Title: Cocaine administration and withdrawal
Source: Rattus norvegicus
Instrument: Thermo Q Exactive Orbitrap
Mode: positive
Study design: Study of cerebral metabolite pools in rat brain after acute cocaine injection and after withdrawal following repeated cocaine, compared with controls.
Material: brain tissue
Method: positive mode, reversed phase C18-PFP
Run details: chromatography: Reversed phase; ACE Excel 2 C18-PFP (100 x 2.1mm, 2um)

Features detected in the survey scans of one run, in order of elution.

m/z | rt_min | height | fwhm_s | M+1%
221.1 | 6.28 | 3.2e4 | 15 | -
296.9 | 6.28 | 4.0e4 | 6 | -
280.0 | 6.28 | 3.2e4 | 15 | -
295.8 | 6.30 | 5.4e4 | 11 | -
297.8 | 6.30 | 2.9e4 | 7 | -
295.0 | 6.30 | 8.5e4 | 5 | -
223.9 | 6.30 | 5.2e4 | 18 | -
299.9 | 6.31 | 4.2e4 | 9 | -
123.2 | 6.31 | 3.7e4 | 15 | -
308.9 | 6.31 | 3.4e4 | 15 | -
293.8 | 6.31 | 3.1e4 | 13 | -
193.2 | 6.35 | 4.4e4 | 26 | -
259.8 | 6.35 | 3.1e4 | 19 | -
98.0 | 6.37 | 4.2e4 | 12 | -
211.9 | 6.40 | 4.3e4 | 15 | -
309.8 | 6.41 | 3.3e4 | 15 | -
96.0 | 6.51 | 9.5e4 | 9 | -
95.4 | 6.51 | 3.7e4 | 8 | -
179.1 | 6.52 | 4.5e4 | 44 | -
210.8 | 6.53 | 7.8e4 | 24 | -
